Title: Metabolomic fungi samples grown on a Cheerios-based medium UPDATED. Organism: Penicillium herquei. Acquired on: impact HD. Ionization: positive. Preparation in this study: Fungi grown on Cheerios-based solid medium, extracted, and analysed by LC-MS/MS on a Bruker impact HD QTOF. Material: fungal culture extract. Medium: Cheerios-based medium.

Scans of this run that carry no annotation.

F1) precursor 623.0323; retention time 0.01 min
strong [over 33%]: 540.0062,623.0325 | medium [8 to 33%]: 351.9630,393.9701,413.9768,455.9881,475.9903,477.9904,558.0168 | weak [up to 8%]: 540.9983

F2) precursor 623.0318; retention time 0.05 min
strong [over 33%]: 540.0065,623.0330 | medium [8 to 33%]: 393.9697,413.9743,415.9743,455.9900,475.9925,477.9900,558.0168 | weak [up to 8%]: 373.9622

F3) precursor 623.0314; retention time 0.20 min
strong [over 33%]: 477.9884,540.0060,558.0158,623.0320 | medium [8 to 33%]: 393.9701,413.9743,415.9731,455.9881,475.9951,541.0131

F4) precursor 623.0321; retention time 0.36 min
strong [over 33%]: 540.0066,623.0322 | medium [8 to 33%]: 331.9531,393.9697,415.9725,455.9851,475.9961,477.9887,541.0085,558.0163

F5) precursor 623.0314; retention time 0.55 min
strong [over 33%]: 540.0057,623.0327 | medium [8 to 33%]: 331.9545,393.9691,413.9762,415.9712,455.9833,475.9904,477.9880,558.0182

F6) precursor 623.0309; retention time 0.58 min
strong [over 33%]: 540.0066,623.0316 | medium [8 to 33%]: 331.9548,393.9736,413.9726,455.9914,475.9931,477.9916,541.0089,558.0162

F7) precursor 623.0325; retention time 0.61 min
strong [over 33%]: 477.9883,540.0067,623.0314 | medium [8 to 33%]: 331.9516,393.9708,413.9752,415.9720,455.9878,475.9954,558.0137

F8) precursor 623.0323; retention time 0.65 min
strong [over 33%]: 540.0040,623.0321 | medium [8 to 33%]: 331.9531,393.9689,413.9772,415.9698,455.9891,475.9932,477.9893,558.0140

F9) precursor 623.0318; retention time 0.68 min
strong [over 33%]: 540.0050,623.0321 | medium [8 to 33%]: 331.9541,393.9695,413.9763,455.9868,475.9925,477.9884,541.0046,558.0150

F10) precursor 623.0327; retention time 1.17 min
strong [over 33%]: 540.0052,623.0323 | medium [8 to 33%]: 393.9705,413.9768,415.9694,455.9837,475.9901,477.9893,541.0047,558.0165

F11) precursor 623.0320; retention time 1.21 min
strong [over 33%]: 477.9906,540.0056,558.0167,623.0337 | medium [8 to 33%]: 393.9697,413.9765,415.9754,455.9866,475.9926,541.0073

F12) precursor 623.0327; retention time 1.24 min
strong [over 33%]: 540.0070,623.0308 | medium [8 to 33%]: 393.9678,413.9747,415.9721,455.9851,475.9934,477.9893,541.0074,558.0159

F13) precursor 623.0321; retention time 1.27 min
strong [over 33%]: 540.0031,623.0312 | medium [8 to 33%]: 393.9733,413.9750,415.9687,455.9862,475.9951,477.9902,541.0068,558.0174

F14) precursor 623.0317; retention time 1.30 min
strong [over 33%]: 477.9894,540.0057,623.0323 | medium [8 to 33%]: 331.9524,393.9693,415.9691,455.9914,475.9905,541.0109,558.0169

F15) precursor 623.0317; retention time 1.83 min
strong [over 33%]: 477.9887,540.0053,558.0167,623.0294 | medium [8 to 33%]: 331.9525,393.9709,413.9751,455.9905,475.9921,541.0042

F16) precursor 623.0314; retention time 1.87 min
strong [over 33%]: 540.0065,623.0334 | medium [8 to 33%]: 331.9531,393.9665,413.9707,455.9888,475.9944,477.9896,541.0117,558.0165

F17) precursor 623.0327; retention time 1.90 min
strong [over 33%]: 540.0069,623.0317 | medium [8 to 33%]: 393.9710,413.9736,415.9723,475.9956,477.9902,541.0084,558.0170 | weak [up to 8%]: 455.9869

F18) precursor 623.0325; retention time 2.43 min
strong [over 33%]: 540.0060,623.0322 | medium [8 to 33%]: 393.9719,413.9735,415.9700,455.9894,475.9906,477.9892,558.0171 | weak [up to 8%]: 331.9548

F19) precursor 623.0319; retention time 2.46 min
strong [over 33%]: 540.0057,623.0304 | medium [8 to 33%]: 269.9369,351.9600,393.9708,413.9790,455.9884,475.9924,477.9878,558.0146

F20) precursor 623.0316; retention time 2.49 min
strong [over 33%]: 540.0049,623.0306 | medium [8 to 33%]: 331.9520,393.9724,413.9748,415.9715,455.9824,475.9947,477.9894,558.0178

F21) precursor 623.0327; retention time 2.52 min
strong [over 33%]: 477.9896,540.0056,623.0318 | medium [8 to 33%]: 393.9730,413.9755,415.9728,455.9841,475.9940,541.0082,558.0156

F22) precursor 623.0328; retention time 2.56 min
strong [over 33%]: 540.0059,623.0305 | medium [8 to 33%]: 393.9717,413.9804,455.9886,475.9930,477.9899,541.0087,558.0147 | weak [up to 8%]: 415.9669

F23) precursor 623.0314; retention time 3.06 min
strong [over 33%]: 540.0062,623.0296 | medium [8 to 33%]: 393.9665,413.9765,415.9689,455.9866,475.9922,477.9883,541.0109,558.0156

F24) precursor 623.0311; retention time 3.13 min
strong [over 33%]: 540.0049,623.0331 | medium [8 to 33%]: 393.9680,415.9721,455.9840,475.9945,477.9867,541.0058,558.0193 | weak [up to 8%]: 413.9813

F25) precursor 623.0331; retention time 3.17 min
strong [over 33%]: 540.0064,623.0308 | medium [8 to 33%]: 331.9551,351.9615,393.9725,413.9777,415.9777,455.9871,477.9892,558.0195

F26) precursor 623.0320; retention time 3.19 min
strong [over 33%]: 540.0057,623.0327 | medium [8 to 33%]: 331.9570,393.9729,413.9771,415.9710,455.9883,475.9932,477.9875,558.0154

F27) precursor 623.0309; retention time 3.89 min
strong [over 33%]: 540.0054,623.0308 | medium [8 to 33%]: 123.0423,393.9714,413.9778,415.9755,455.9859,475.9919,477.9880,558.0175

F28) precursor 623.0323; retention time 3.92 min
strong [over 33%]: 540.0057,623.0308 | medium [8 to 33%]: 393.9718,413.9777,455.9866,475.9904,477.9884,558.0168 | weak [up to 8%]: 351.9557,395.9663

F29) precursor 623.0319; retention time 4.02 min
strong [over 33%]: 540.0057,623.0336 | medium [8 to 33%]: 353.9521,393.9695,413.9789,415.9765,455.9857,475.9956,477.9899,558.0160

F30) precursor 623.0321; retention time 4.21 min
strong [over 33%]: 540.0066,623.0319 | medium [8 to 33%]: 265.1056,289.9441,393.9748,415.9707,455.9867,475.9938,477.9894,558.0222

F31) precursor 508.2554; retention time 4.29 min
strong [over 33%]: 120.0441,166.0495 | medium [8 to 33%]: 162.0533,167.0526,267.1200,508.2567 | weak [up to 8%]: 148.0394,209.0751,223.0953,362.2366

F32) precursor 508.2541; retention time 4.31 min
strong [over 33%]: 120.0434,166.0489 | medium [8 to 33%]: 162.0538 | weak [up to 8%]: 121.0447,123.0397,167.0519,316.2273,326.2125,344.2205,508.2550

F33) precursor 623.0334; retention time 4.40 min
strong [over 33%]: 540.0070,623.0320 | medium [8 to 33%]: 331.9552,393.9676,415.9732,457.9917,475.9944,477.9883,541.0099,558.0172

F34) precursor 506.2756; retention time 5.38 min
strong [over 33%]: 134.0594,180.0649 | medium [8 to 33%]: 181.0699,314.2464 | weak [up to 8%]: 97.0644,107.0502,123.0786,135.0632,176.0693,342.2429

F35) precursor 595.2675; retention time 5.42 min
strong [over 33%]: 198.0549,213.0660,595.2642 | medium [8 to 33%]: 123.0412,193.0830,214.0710,269.0551,283.0719,433.2516,459.2289

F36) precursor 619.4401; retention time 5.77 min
strong [over 33%]: 540.0065,619.4387 | medium [8 to 33%]: 123.0402,209.0784,329.1565,413.9739,455.9892,475.9916,477.9901,558.0126

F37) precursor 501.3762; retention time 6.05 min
strong [over 33%]: 501.3759 | medium [8 to 33%]: 123.0416,209.0786,255.1186 | weak [up to 8%]: 179.0664,181.0818,197.0788,235.1313,237.1070,253.1037

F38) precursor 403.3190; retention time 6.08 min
strong [over 33%]: 403.3184 | weak [up to 8%]: 101.0555,105.0710,123.0404,123.0801,137.0970,139.0747,197.0787,347.2563,401.3016

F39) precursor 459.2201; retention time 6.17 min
strong [over 33%]: 123.0399,457.3514 | medium [8 to 33%]: 97.0633,137.0580,181.0842,183.0618,197.0785,255.1202,269.1359,443.3468

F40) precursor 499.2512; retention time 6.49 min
strong [over 33%]: 121.0607,123.0413,181.0828,193.0833,195.0975,209.0785,237.1096,251.1251,255.1181,267.1227

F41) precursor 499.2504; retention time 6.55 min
strong [over 33%]: 121.0628,123.0405,137.0565,181.0827,183.0618,195.0984,237.1117,253.1048,255.1180,295.1502

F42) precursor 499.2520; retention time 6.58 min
strong [over 33%]: 123.0405,123.0809,137.0563,181.0841,195.0970,209.0767,223.0945,237.1108,251.1228,267.1194

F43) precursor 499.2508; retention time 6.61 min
strong [over 33%]: 123.0409,137.0559,181.0838,195.0984,209.0774,223.0927,237.1111,251.1242,255.1209,311.1424

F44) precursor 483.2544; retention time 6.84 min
strong [over 33%]: 123.0412,481.2854 | medium [8 to 33%]: 121.0612,181.0836,193.0821,195.0983,209.0772,223.0923,237.1086,295.1516

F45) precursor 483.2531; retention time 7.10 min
strong [over 33%]: 123.0411,137.0566,181.0837,209.0780,237.1085,483.2560 | medium [8 to 33%]: 177.0887,197.0787,223.0951,235.1292

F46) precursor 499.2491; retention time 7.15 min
strong [over 33%]: 123.0406,137.0582,181.0822,195.0992,209.0780,237.1077,251.1235,255.1204 | medium [8 to 33%]: 223.0971,253.1420

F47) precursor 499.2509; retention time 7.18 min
strong [over 33%]: 123.0411,137.0574,181.0831,195.0981,197.0791,223.0933,235.1282,237.1077,255.1209 | medium [8 to 33%]: 179.0689

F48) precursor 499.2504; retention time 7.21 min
strong [over 33%]: 123.0410,137.0576,181.0832,197.0783,223.0917,237.1084,251.1241,253.1070,255.1198,295.1517

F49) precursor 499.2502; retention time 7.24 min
strong [over 33%]: 123.0408,137.0560,181.0828,195.0993,209.0780,223.0935,237.1094,251.1255,255.1186,295.1509

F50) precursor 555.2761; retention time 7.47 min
strong [over 33%]: 123.0419,137.0563,181.0831,195.0973,235.1307,237.1102,251.1255,255.1186,295.1154,295.1536

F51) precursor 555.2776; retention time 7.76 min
strong [over 33%]: 123.0417,137.0576,181.0842,195.1006,209.0793,221.1144,223.0928,235.1303,253.1059 | medium [8 to 33%]: 237.1101

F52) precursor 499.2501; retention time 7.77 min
strong [over 33%]: 123.0409,137.0576,181.0829,183.0622,195.0990,209.0784,235.1292,237.1096,255.1195,295.1484

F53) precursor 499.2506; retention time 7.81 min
strong [over 33%]: 123.0410,137.0565,181.0825,195.0985,209.0771,237.1081,253.1042,255.1210,295.1515,309.1667

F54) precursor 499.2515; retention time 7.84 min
strong [over 33%]: 123.0414,137.0565,163.0741,181.0835,195.0977,197.0774,209.0782,223.0933,237.1102,255.1205

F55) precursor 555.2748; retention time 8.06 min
strong [over 33%]: 123.0413,137.0556,181.0830,193.0835,195.0987,223.0949,237.1090,267.1182,311.1399 | medium [8 to 33%]: 121.0617

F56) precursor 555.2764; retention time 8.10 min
strong [over 33%]: 123.0404,137.0561,179.0661,181.0832,193.0828,195.0974,237.1075,251.1243,255.1197,295.1509

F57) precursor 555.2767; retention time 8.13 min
strong [over 33%]: 123.0407,137.0557,181.0822,195.0963,197.0778,209.0776,237.1070,295.1517,555.2764 | medium [8 to 33%]: 251.1246

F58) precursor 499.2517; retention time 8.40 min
strong [over 33%]: 123.0413,137.0572,179.0672,181.0834,197.0769,209.0793,223.0917,237.1092,255.1209,295.1552

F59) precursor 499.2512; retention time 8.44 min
strong [over 33%]: 123.0407,137.0567,179.0666,181.0839,193.0833,195.1001,237.1107,255.1197 | medium [8 to 33%]: 209.0791,267.1213

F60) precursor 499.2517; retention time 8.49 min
strong [over 33%]: 123.0409,181.0844,183.0627,195.1001,197.0799,223.0931,237.1097,255.1195,295.1505 | medium [8 to 33%]: 209.0780

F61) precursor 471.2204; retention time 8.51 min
strong [over 33%]: 123.0406,137.0565,181.0839,183.0644,195.0998,197.0787,209.0786,223.0944,237.1083,255.1248

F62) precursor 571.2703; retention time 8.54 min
strong [over 33%]: 123.0410,137.0562,181.0836,195.0981,197.0768,209.0758,237.1066,255.1202,295.1496,329.1581

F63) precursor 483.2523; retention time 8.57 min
strong [over 33%]: 121.0612,123.0396,137.0564,181.0827,209.0776,223.0956,237.1070,267.1184,295.1481,351.1783

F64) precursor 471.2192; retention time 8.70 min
strong [over 33%]: 123.0407,137.0559,179.1019,181.0811,195.0979,197.0753,209.0761,267.1204,281.1357,341.1512

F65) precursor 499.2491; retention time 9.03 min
strong [over 33%]: 123.0405,181.0827,195.0970,197.0787,237.1092,255.1208,295.1489,499.2529 | medium [8 to 33%]: 137.0557,209.0775

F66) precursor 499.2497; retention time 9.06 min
strong [over 33%]: 123.0409,137.0548,181.0823,193.0818,195.0978,223.0937,237.1102,255.1209,295.1512,497.2708

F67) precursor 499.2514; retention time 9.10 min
strong [over 33%]: 123.0408,137.0554,179.0667,181.0824,195.1001,197.0786,209.0786,237.1113,295.1520 | medium [8 to 33%]: 253.1037

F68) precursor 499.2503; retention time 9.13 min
strong [over 33%]: 123.0415,137.0572,181.0835,195.0985,197.0772,209.0770,237.1098,255.1207,295.1534,499.2564

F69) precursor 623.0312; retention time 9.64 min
strong [over 33%]: 540.0065,623.0309 | medium [8 to 33%]: 393.9697,415.9741,455.9932,475.9906,477.9906,558.0199 | weak [up to 8%]: 331.9520,541.0106

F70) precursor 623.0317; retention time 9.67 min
strong [over 33%]: 540.0071,623.0314 | medium [8 to 33%]: 331.9531,351.9616,393.9694,413.9768,455.9874,477.9890,541.0021,558.0182

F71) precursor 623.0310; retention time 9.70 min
strong [over 33%]: 477.9867,540.0058,623.0325 | medium [8 to 33%]: 331.9529,393.9682,413.9754,415.9766,475.9909,541.0062,558.0163

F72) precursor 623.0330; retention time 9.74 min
strong [over 33%]: 540.0081,623.0317 | medium [8 to 33%]: 393.9708,415.9753,455.9927,475.9915,477.9879,541.0023,558.0180 | weak [up to 8%]: 457.9803
